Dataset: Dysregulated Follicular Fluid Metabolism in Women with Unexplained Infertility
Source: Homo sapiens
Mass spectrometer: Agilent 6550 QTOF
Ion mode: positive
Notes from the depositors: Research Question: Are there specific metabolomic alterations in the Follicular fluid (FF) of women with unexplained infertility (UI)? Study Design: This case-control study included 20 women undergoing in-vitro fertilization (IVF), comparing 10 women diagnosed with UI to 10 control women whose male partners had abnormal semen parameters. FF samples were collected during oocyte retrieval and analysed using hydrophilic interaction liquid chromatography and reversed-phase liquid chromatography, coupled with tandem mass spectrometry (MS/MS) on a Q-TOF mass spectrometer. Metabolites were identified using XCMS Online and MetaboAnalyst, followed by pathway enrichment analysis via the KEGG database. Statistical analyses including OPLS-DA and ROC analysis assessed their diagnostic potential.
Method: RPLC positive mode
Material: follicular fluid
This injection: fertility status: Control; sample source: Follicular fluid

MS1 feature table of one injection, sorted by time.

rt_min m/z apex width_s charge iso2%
7.78 294.1693 3.2e3 27 - -
7.78 144.0970 3.1e3 57 - -
7.78 241.2130 3.0e3 23 - -
7.78 338.2618 2.9e3 19 - -
7.83 293.2051 1.7e4 47 - -
7.83 338.2263 1.6e4 39 - -
7.83 253.2114 1.4e4 43 - -
7.83 339.1669 1.2e4 30 - -
7.83 469.2485 9.1e3 29 - -
7.83 268.2597 8.8e3 69 - -
7.83 165.1249 8.1e3 68 - -
7.83 339.2390 7.7e3 29 - -
7.83 385.2300 7.5e3 33 - -
7.83 488.2881 7.3e3 36 - -
7.83 235.2020 6.6e3 67 - -
7.83 312.1559 6.1e3 57 - -
7.83 520.7887 6.1e3 13 - -
7.83 403.2261 5.5e3 57 - -
7.83 558.3784 5.0e3 20 - -
7.83 464.2883 4.6e3 20 - -
7.83 223.0930 4.3e3 59 - -
7.83 223.2023 4.0e3 46 - -
7.83 195.1166 3.3e3 68 - -
7.83 402.3135 3.3e3 17 - -
7.83 357.1675 2.7e3 43 - -
7.88 300.2852 1.7e4 46 - -
7.88 371.3208 1.5e4 34 - -
7.88 293.1712 1.4e4 34 - -
7.88 384.2251 8.5e3 27 - -
7.88 473.2546 7.4e3 33 - -
7.88 792.4006 6.2e3 30 2 -
7.88 514.3062 4.7e3 20 - -
7.88 548.3127 4.2e3 26 - -
7.88 275.1964 3.7e3 40 - -
7.88 325.1408 3.6e3 37 - -
7.88 219.2075 3.5e3 20 - -
7.88 331.1263 3.4e3 20 - -
7.88 500.3715 3.2e3 16 - -
7.88 373.2266 3.2e3 13 - -
7.88 201.0986 2.6e3 23 - -
